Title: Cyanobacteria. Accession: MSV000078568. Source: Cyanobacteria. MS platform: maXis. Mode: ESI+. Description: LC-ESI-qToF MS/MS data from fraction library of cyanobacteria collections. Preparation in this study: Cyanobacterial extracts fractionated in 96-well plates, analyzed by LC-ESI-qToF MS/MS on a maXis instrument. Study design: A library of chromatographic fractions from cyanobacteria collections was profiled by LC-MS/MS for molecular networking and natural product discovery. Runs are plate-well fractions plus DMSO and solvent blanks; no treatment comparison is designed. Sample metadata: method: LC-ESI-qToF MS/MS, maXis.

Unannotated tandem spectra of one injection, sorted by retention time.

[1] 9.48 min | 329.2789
325.1784(63);
324.3430(75);
322.2572(66);
311.1288(62);
307.2035(65);
291.2249(68);
290.8753(65);
286.3106(100);
275.1975(66);
265.9001(71);
254.0785(62);
239.1846(82);
229.1016(69);
217.8884(62);
213.9240(77);
193.8771(60);
189.1631(68);
184.1100(74);
183.1367(60);
177.2211(68);
175.1452(62);
173.1026(65);
137.1388(74);
135.1168(75);
133.0823(63);
128.9579(83);
124.0880(71);
73.9891(63)

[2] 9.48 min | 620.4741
618.9622(44);
618.5118(47);
618.4262(95);
617.9330(48);
617.4979(40);
617.4375(51);
617.3495(44);
617.0628(47);
609.9120(86);
554.8665(52);
554.3557(50);
494.5785(44);
484.8916(41);
457.3159(41);
414.9531(50);
413.2890(43);
400.7969(42);
333.8792(58);
293.1738(52);
265.1349(43);
263.1946(57);
226.9494(100);
158.9638(50)

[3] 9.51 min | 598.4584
596.6285(30);
596.3893(49);
595.9002(22);
595.7200(39);
595.3695(25);
570.9154(26);
559.1766(25);
528.7742(26);
464.1871(25);
430.9125(27);
396.9022(25);
375.2341(28);
357.1461(25);
319.2030(33);
294.9408(26);
278.8831(25);
264.8657(25);
256.9629(41);
236.1446(29);
227.9613(25);
226.9545(100);
219.1028(35);
200.9551(28);
133.0867(31)

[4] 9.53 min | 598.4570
596.9490(91);
596.5116(71);
596.4243(59);
595.9249(69);
587.3959(56);
565.3947(62);
549.3488(54);
529.8680(56);
526.8404(60);
454.3244(63);
448.7941(57);
430.9147(100);
424.7983(71);
411.1432(51);
371.1673(60);
362.9449(82);
356.2778(63);
334.2969(51);
311.9289(68);
306.9031(57);
294.9474(72);
289.1737(63);
272.8585(72);
246.1455(65);
233.1727(60);
226.9534(74);
176.0229(59);
158.9614(51)

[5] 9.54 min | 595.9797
594.2589(61);
592.4511(50);
587.4203(61);
568.0046(59);
544.3887(69);
494.5704(73);
459.8588(70);
454.0573(54);
441.2641(67);
438.9891(61);
425.9022(50);
424.9090(50);
383.2624(54);
369.2340(100);
363.2975(53);
341.3365(54);
340.3594(53);
320.8580(54);
315.8524(76);
275.1607(60);
267.1176(60);
264.2281(53);
254.1415(51);
227.9612(50);
226.9528(47)

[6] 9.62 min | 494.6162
492.5573(19);
479.3431(25);
479.2778(32);
460.2863(31);
450.3896(25);
430.9089(22);
410.3333(22);
379.2537(30);
362.9316(47);
357.1578(27);
288.9250(44);
243.2886(25);
242.2829(25);
226.9513(100);
220.9299(51);
200.9497(22);
184.8937(27);
167.0619(27)

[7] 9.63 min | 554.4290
552.3893(38);
551.9000(56);
551.5818(40);
551.3536(100);
545.9320(54);
543.3873(45);
516.9730(46);
515.2101(62);
511.3155(45);
489.8947(58);
484.8433(50);
456.9371(50);
421.9087(51);
403.2583(50);
400.8011(41);
385.1975(54);
376.7778(67);
336.7539(59);
333.1888(87);
263.1267(56);
232.1230(46);
226.9528(51);
216.9219(53);
214.1627(51);
198.1166(63);
197.1320(55);
135.0035(56);
133.0869(59)

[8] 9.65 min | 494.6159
493.0091(39);
492.5530(100);
492.2936(39);
491.3846(39);
424.8980(44);
388.7007(46);
379.2594(44);
365.2122(58);
356.9098(42);
288.9207(43);
288.8733(39);
270.9758(46);
242.2801(61);
226.9526(92);
164.9138(38);
158.9588(47)

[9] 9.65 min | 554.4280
552.8906(76);
552.4167(67);
552.2498(64);
551.6227(49);
551.3175(60);
543.3690(76);
540.8905(64);
524.3509(67);
518.3495(65);
493.5570(75);
486.8566(84);
481.2097(80);
457.7756(67);
430.9150(69);
420.8897(76);
417.7383(75);
413.2648(69);
376.0021(65);
354.1711(73);
276.0399(67);
265.1512(75);
212.1178(96);
187.0836(78);
147.1142(82);
131.0815(64);
124.0748(100)

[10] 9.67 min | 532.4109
530.3822(93);
529.8844(100);
529.5090(47);
529.3716(70);
522.3630(50);
521.8678(60);
513.4879(54);
496.3426(61);
463.1907(52);
400.8180(51);
398.9073(61);
363.2234(56);
352.8925(57);
329.2428(46);
318.2062(53);
305.1016(53);
301.2180(48);
294.9420(47);
290.1673(48);
275.2148(66);
263.9092(47);
249.1745(46);
211.0879(44);
210.9001(47);
175.9472(48);
175.1326(58);
133.0827(43);
117.0907(49)

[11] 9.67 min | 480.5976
478.4259(100);
464.5088(64);
463.3473(73);
431.8583(91);
415.2340(89);
320.8631(78);
292.2010(98);
288.9315(96);
283.1737(93);
270.3185(80);
259.1246(82);
258.9050(58);
169.0123(91);
133.0827(96)

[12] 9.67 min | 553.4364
551.9005(77);
551.8394(82);
551.4044(84);
551.3256(63);
550.6250(100);
542.4108(64);
533.5638(63);
511.1416(63);
507.4147(94);
486.0065(66);
483.1726(66);
450.7668(56);
418.2316(64);
404.9154(61);
337.8438(66);
254.1458(74);
232.2026(64);
226.9543(68);
218.0858(66);
216.9181(53);
158.9592(64)

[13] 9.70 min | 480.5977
478.5225(77);
478.3354(89);
412.3369(68);
347.8764(77);
343.8836(70);
310.3060(79);
279.9691(80);
254.2764(70);
249.1059(70);
242.2946(100);
231.0765(84);
229.2804(87);
228.2301(70);
182.9841(66);
154.0461(64);
142.1593(89)

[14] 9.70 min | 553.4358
551.9110(42);
551.6417(100);
551.3342(43);
550.6270(32);
543.9023(52);
508.3214(59);
486.8675(36);
458.3227(34);
439.2630(34);
416.3871(36);
388.8436(38);
382.8443(40);
333.9426(34);
270.3125(48);
226.9540(36);
115.1099(42)

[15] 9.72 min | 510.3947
508.8681(12);
508.5809(100);
499.8553(9);
499.3593(13);
492.9619(9);
492.5578(11);
442.8643(9);
410.4838(11);
397.2212(11);
381.7972(9);
374.2883(9);
372.1664(11);
371.1729(11);
329.2465(10);
306.8950(10);
297.0371(10);
262.9018(10);
245.7910(9);
182.8950(10);
144.0752(11);
108.0818(10)

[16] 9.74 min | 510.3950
508.5823(100);
508.4377(8);
508.3449(8);
507.8705(20);
507.1537(8);
500.3857(8);
499.3510(9);
484.4030(10);
477.2651(8);
476.2963(9);
465.2404(8);
464.7599(9);
438.2749(9);
430.9290(10);
426.3647(9);
414.1365(10);
397.2553(14);
379.2514(10);
373.3538(9);
371.1579(12);
356.2649(8);
329.2468(8);
318.1143(8);
254.2794(9);
232.1301(10);
226.9501(11);
210.1209(10);
144.0730(10)

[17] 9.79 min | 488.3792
486.4568(44);
486.3599(44);
486.3186(48);
486.2813(48);
485.8558(100);
485.7974(96);
485.3603(78);
485.2831(60);
477.8476(52);
464.3932(51);
463.8059(61);
461.5633(55);
460.5038(67);
393.2637(54);
359.2773(55);
357.8908(56);
353.9007(45);
352.8908(55);
351.1969(73);
341.3658(55);
329.2375(48);
286.9580(50);
254.1378(48);
226.9527(54);
220.9348(46);
188.1074(62);
173.0779(46);
155.1055(71)

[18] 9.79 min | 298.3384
281.1867(80);
261.9555(78);
257.2431(100);
256.2674(90);
252.8833(96);
240.1539(96);
222.9564(86);
217.9020(86);
184.8889(96);
183.1329(90);
96.0858(80)

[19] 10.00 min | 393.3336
391.3503(51);
391.2323(79);
371.0542(73);
370.3876(61);
362.1777(58);
354.7491(54);
348.2583(49);
331.1846(56);
331.0832(59);
329.2394(41);
327.9229(52);
320.1331(49);
284.8371(59);
255.9063(68);
240.2359(52);
207.1376(58);
183.2181(54);
150.0249(56);
149.0198(100);
146.9844(52)

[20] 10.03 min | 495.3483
492.5511(68);
485.8500(18);
476.3188(18);
475.2468(20);
458.8387(23);
451.3851(21);
431.1569(21);
430.9256(19);
419.0470(19);
413.2630(18);
390.3364(27);
362.9207(63);
357.7957(19);
346.0866(23);
326.2324(27);
311.0955(18);
294.9391(23);
292.9643(32);
288.9193(18);
270.3159(16);
260.2701(18);
243.2830(17);
242.2807(19);
226.9495(100);
158.9595(41);
68.9160(23)

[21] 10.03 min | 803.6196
415.2737(4);
414.2692(25);
413.2663(100);
301.1423(12);
226.9510(2);
171.0040(2)

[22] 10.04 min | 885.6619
883.8682(2);
621.0962(2);
583.9240(2);
563.8766(2);
537.3270(2);
536.3173(3);
514.3239(2);
513.3073(3);
498.3033(2);
497.3060(7);
496.5657(2);
496.4003(2);
496.3017(33);
495.5694(11);
495.2987(100);
494.5645(24);
486.8900(3);
453.8996(2);
435.2402(2);
414.2688(15);
413.8497(2);
413.2657(33);
411.4787(2);
411.2512(2);
362.9464(3);
226.9533(4);
158.9672(2);
135.0066(3)

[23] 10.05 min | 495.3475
489.8585(23);
486.4208(21);
468.8279(23);
461.5411(28);
454.9095(23);
453.7885(22);
453.1967(23);
449.7806(20);
430.9467(21);
413.2715(28);
391.7532(33);
382.8329(21);
378.8302(21);
372.1332(21);
362.9295(20);
352.1243(20);
329.1971(19);
292.8488(20);
288.9219(24);
270.3138(49);
268.3017(22);
242.2819(52);
231.1254(25);
226.9526(100);
226.9219(23);
224.1996(24);
135.0460(20);
91.9819(20)

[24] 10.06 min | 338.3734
322.3213(40);
321.3151(100);
304.3144(31);
303.3429(37);
303.3033(83);
283.3456(33);
282.2983(29);
254.2801(42);
214.2282(33);
212.2031(32);
207.2190(38);
205.1956(29);
201.9536(30);
200.9765(29);
181.1749(34);
166.1719(39);
163.1514(34);
156.1328(38);
151.1437(32);
149.1307(26);
139.1109(39);
137.1327(33);
135.1166(31);
134.0951(39);
126.1319(42);
111.1136(27);
109.1086(48);
95.0799(29)

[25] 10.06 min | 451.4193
449.2984(5);
448.8612(9);
436.3413(8);
414.2668(24);
413.2684(100);
385.1768(9);
381.2933(7);
371.1589(12);
360.2541(9);
347.9105(9);
347.2984(7);
322.8061(10);
307.2195(7);
307.1846(9);
301.1445(11);
240.2984(8);
226.9489(7);
184.8896(9);
182.8930(10);
171.0080(8);
158.9583(9)

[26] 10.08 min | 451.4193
449.3250(18);
449.2837(17);
431.2772(17);
416.7494(16);
414.2726(24);
413.2663(100);
407.2827(17);
385.1822(13);
382.8490(19);
381.9036(19);
371.1678(27);
360.1295(24);
320.8688(21);
249.9079(17);
235.8958(20);
226.9524(21);
219.0928(16);
171.0054(16)

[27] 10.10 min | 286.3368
284.2948(100);
266.2907(6);
224.2621(2);
220.9491(2);
219.9860(3);
125.1328(3);
117.9626(3);
83.8717(3);
75.0149(3)

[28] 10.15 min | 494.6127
492.5493(58);
490.2022(19);
482.2392(27);
479.8347(20);
468.7591(19);
453.7818(19);
444.0602(23);
425.1343(20);
385.1847(20);
366.2944(25);
362.9312(31);
357.9091(26);
332.2222(20);
298.8791(22);
292.9749(26);
288.9294(26);
274.8992(20);
270.3146(50);
242.2840(22);
235.1386(26);
226.9516(100);
225.2048(23);
187.0903(23);
161.1196(27);
158.9608(38);
154.1181(24)

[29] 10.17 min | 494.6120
492.5465(57);
492.1822(33);
491.5247(22);
491.3791(21);
473.4101(20);
469.1124(20);
467.8462(21);
460.3835(21);
453.7985(23);
434.9958(28);
430.1417(26);
402.2310(20);
366.2991(26);
362.9320(37);
354.7278(21);
332.8680(19);
312.8812(30);
288.9203(22);
284.8079(19);
270.3097(19);
254.2833(24);
254.1406(27);
244.2845(20);
226.9525(100);
208.8026(20);
165.1578(21);
158.9666(48);
135.0530(23)

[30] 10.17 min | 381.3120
346.0019(100);
315.0141(100);
244.1672(95);
214.2545(85);
119.9025(98);
104.9160(90)

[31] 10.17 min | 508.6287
506.5539(40);
505.3304(72);
499.3413(82);
493.5427(54);
446.7813(63);
441.8868(60);
440.1485(54);
439.2932(55);
439.1467(66);
382.2809(54);
293.9258(71);
288.9192(58);
269.2379(75);
242.2858(63);
226.9489(100);
219.1105(83);
207.1183(55)

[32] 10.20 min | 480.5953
478.2966(68);
478.2487(60);
463.3632(63);
449.8982(55);
449.2654(77);
425.1090(58);
421.3023(91);
414.2578(60);
413.2641(60);
320.9673(68);
284.8276(100);
277.1864(68);
270.3193(68);
254.2757(71);
250.0994(85)

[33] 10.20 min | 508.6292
506.5625(32);
506.3723(30);
489.7918(31);
466.1900(34);
455.7793(36);
452.7980(30);
440.1617(32);
414.7852(44);
403.7043(39);
391.1661(31);
373.2044(41);
371.1690(100);
328.9729(34);
313.0321(28);
286.1522(41);
282.3113(38);
262.9056(44);
256.2643(28);
255.2833(31);
243.9390(29);
226.9496(94);
220.9252(36);
95.0856(36);
88.0908(38)

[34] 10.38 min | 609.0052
606.3738(56);
593.8265(55);
592.5617(41);
571.2947(44);
560.9883(43);
548.8397(47);
539.4087(50);
520.5756(40);
496.8758(41);
480.2435(57);
459.3543(43);
388.8555(48);
336.9265(52);
330.2335(100);
327.0988(49);
320.8887(55);
308.8845(47);
302.2729(43);
286.3001(42);
282.3112(41);
272.1942(53);
243.1703(55);
226.9498(82);
226.0800(40);
214.1492(49);
184.8920(60);
158.9621(74);
116.1155(59)

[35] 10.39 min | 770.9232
702.8547(10);
636.8101(9);
566.8870(14);
563.0391(8);
524.8125(9);
498.9019(30);
494.8942(7);
494.5623(9);
449.3233(10);
447.8904(8);
435.3925(7);
430.9097(37);
430.8542(10);
409.1505(8);
408.1208(9);
371.1688(9);
362.9282(13);
334.7715(7);
329.2139(9);
301.2354(9);
294.9367(8);
265.1065(10);
263.1276(11);
258.8973(9);
228.9667(10);
226.9523(100);
158.9654(15);
156.9886(9)

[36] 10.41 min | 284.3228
282.2888(54);
269.1878(83);
268.2916(87);
266.2891(89);
261.8928(69);
245.8938(74);
240.2327(67);
231.8116(85);
222.1566(70);
219.9852(100);
218.9947(91);
217.0909(67);
216.9296(78);
210.8827(65);
184.8889(70);
138.8501(76);
136.9109(67);
128.9514(74);
113.1329(80);
98.0955(82);
62.9775(70);
51.0753(94)

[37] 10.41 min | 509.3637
507.5571(77);
507.3385(42);
507.2892(49);
506.5570(74);
492.5407(53);
489.8064(58);
473.2566(42);
453.7796(44);
439.1714(48);
428.1367(41);
413.2699(43);
397.2250(42);
371.1700(40);
363.3143(51);
309.0099(40);
308.8875(53);
306.9005(84);
294.9317(46);
290.1605(56);
285.3038(43);
284.2983(100);
280.9182(64);
270.3106(59);
257.0916(49);
256.2924(49);
256.2594(48);
226.9599(43);
158.9640(48)

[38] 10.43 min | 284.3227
282.2809(70);
282.0970(50);
269.1817(43);
268.3017(39);
267.2787(46);
261.2625(46);
258.1490(49);
243.8852(76);
236.0847(54);
227.1192(54);
226.9521(100);
226.8284(63);
219.2041(50);
217.0853(46);
215.8868(58);
211.2531(42);
210.8773(42);
202.8731(68);
189.0134(54);
186.1466(45);
158.9656(40);
151.0284(49);
143.9608(54);
140.1499(57);
108.0488(49);
98.1008(52);
97.0689(62)

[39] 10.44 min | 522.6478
520.5836(100);
520.5087(52);
519.5754(76);
519.3253(56);
519.2715(61);
454.1621(47);
446.4521(61);
435.3184(67);
432.7732(56);
385.2773(55);
336.1349(53);
320.8629(47);
301.2150(62);
270.3138(68);
262.1348(62);
252.8750(74);
249.9198(65);
249.0179(53);
227.9536(70);
226.9603(64);
223.0327(61);
220.0504(56);
185.8896(56);
184.8838(62);
173.0274(74)

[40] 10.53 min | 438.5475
436.4249(54);
436.1672(57);
430.3030(58);
413.1831(46);
406.2159(60);
390.8210(57);
373.1581(91);
372.1646(100);
371.1547(62);
357.1422(55);
353.0250(63);
334.1550(58);
332.3534(60);
329.2485(58);
302.1671(62);
301.1787(57);
288.9144(80);
270.3075(62);
260.8880(69);
243.2944(63);
242.2888(51);
226.9513(65);
214.2484(49);
195.9490(62);
118.0913(94)

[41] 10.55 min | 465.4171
463.4289(24);
463.2940(50);
463.1938(19);
453.7102(22);
431.8651(21);
428.3164(21);
422.9390(27);
422.3009(22);
398.7478(25);
361.7371(21);
354.0771(23);
348.2568(22);
341.8554(30);
329.1297(23);
322.3963(20);
315.9093(24);
271.0541(21);
268.3160(23);
242.2857(29);
226.9508(100);
226.0638(33);
181.1842(33);
158.9660(53);
149.0948(25)

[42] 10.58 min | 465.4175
463.7707(34);
463.3745(29);
463.3438(85);
463.2827(100);
463.1809(31);
462.5010(28);
462.4190(41);
462.2778(53);
423.1440(31);
411.1561(36);
405.1466(31);
389.2539(39);
386.3036(41);
385.1801(33);
367.1730(47);
362.9229(33);
316.8227(31);
298.9699(38);
252.8685(40);
243.9408(39);
242.2881(36);
229.8521(32);
227.9526(38);
226.9510(76);
190.9076(31);
158.9603(48)

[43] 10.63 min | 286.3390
284.3306(14);
284.2941(100);
284.2253(12);
268.2966(13);
245.8869(13);
222.8089(11);
216.9232(15);
194.8674(15);
171.1214(14);
112.0959(11)

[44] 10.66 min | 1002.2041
881.7921(7);
864.7838(10);
838.8251(9);
798.7747(7);
779.7861(6);
760.8450(7);
740.5385(6);
702.8475(9);
694.8181(7);
684.0328(7);
580.3334(7);
566.8845(6);
556.8824(6);
524.8280(6);
498.3902(6);
497.5776(9);
495.5705(48);
494.5634(100);
483.5377(8);
465.2118(6);
456.8380(17);
408.7138(6);
388.8763(6);
362.9279(13);
337.2975(7);
292.9619(6);
235.1273(6);
226.9518(17)

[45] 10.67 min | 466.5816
464.5248(55);
463.4962(80);
463.2783(93);
437.4727(91);
428.3857(98);
414.3647(80);
390.8995(91);
362.9213(75);
332.1864(89);
329.7684(84);
329.2338(91);
303.1222(80);
264.2635(84);
240.2654(95);
226.9462(66);
226.2579(93);
184.8906(100);
158.9685(98)

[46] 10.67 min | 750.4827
747.8358(6);
735.9540(7);
714.1863(6);
713.3956(10);
712.3808(32);
711.3817(72);
710.3834(47);
709.3757(100);
696.3374(6);
694.3474(6);
620.4070(6);
609.2817(6);
599.0604(6);
566.8952(6);
555.2073(6);
552.3979(9);
544.9039(6);
508.5826(6);
451.8889(7);
374.8754(5);
346.7973(5);
339.1563(7);
328.2165(5);
277.1378(6);
271.9619(7);
238.1605(8);
226.9553(19);
204.9658(8)

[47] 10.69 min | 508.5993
506.5622(31);
506.3925(20);
505.3278(27);
484.6627(16);
477.9840(27);
475.3038(18);
474.3326(16);
471.7937(16);
466.3798(15);
444.9958(18);
444.3203(15);
441.3050(16);
439.1474(25);
414.7763(17);
373.1707(20);
371.1656(32);
340.3519(16);
306.8902(15);
302.9629(17);
284.8254(19);
284.2835(16);
272.2047(23);
270.3151(27);
257.2668(19);
256.2625(100);
240.2870(15);
226.9547(16);
142.9399(15)

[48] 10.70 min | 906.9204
903.5560(15);
841.8820(9);
838.8345(12);
770.8452(21);
702.8701(31);
684.6833(9);
663.1502(12);
634.8727(17);
596.7981(9);
566.9004(21);
496.9165(10);
495.5735(9);
494.5602(18);
456.9447(9);
441.3044(10);
437.8099(10);
430.9119(16);
403.3094(15);
362.9751(11);
362.9274(33);
315.1595(10);
294.9363(10);
242.9189(12);
226.9510(100);
186.9335(9);
158.9641(12);
147.1163(11);
90.9743(9)

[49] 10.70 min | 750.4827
748.7416(4);
747.8486(5);
746.8459(4);
713.3888(8);
712.4911(6);
712.3803(17);
711.3777(52);
710.4797(5);
710.3834(33);
709.3797(100);
698.1921(4);
695.3501(6);
693.3401(7);
637.3164(4);
634.8792(6);
610.9528(4);
521.2514(5);
500.7783(4);
442.2006(5);
426.7688(4);
388.8487(4);
387.1517(4);
362.9270(4);
305.1800(6);
279.0258(5);
226.9505(16);
224.0069(5);
158.9656(10)

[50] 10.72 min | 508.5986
506.5648(40);
506.3264(37);
505.5961(31);
504.8134(40);
500.7090(31);
492.5468(41);
490.5240(33);
484.8531(42);
466.5322(35);
456.8489(31);
442.8513(29);
442.2941(29);
441.2952(29);
439.1510(70);
414.9907(31);
401.9979(29);
371.1537(69);
352.3434(30);
340.9635(29);
336.7973(37);
306.8891(58);
286.3101(37);
284.2947(79);
256.2626(100);
254.2860(35);
226.9469(47);
158.9602(30);
91.1220(28)

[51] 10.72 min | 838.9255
770.8455(11);
702.8610(21);
700.1458(6);
674.8909(6);
643.2592(6);
634.8748(16);
595.2213(9);
567.8868(10);
566.8860(8);
498.8974(12);
489.3498(6);
487.3272(7);
431.8209(6);
430.9156(17);
423.8820(6);
422.8708(7);
362.9239(15);
335.1505(7);
312.9155(6);
294.9390(10);
268.9958(7);
242.9208(7);
227.9539(7);
226.9498(100);
213.0881(6);
202.9927(8);
158.9630(31);
90.0879(7)
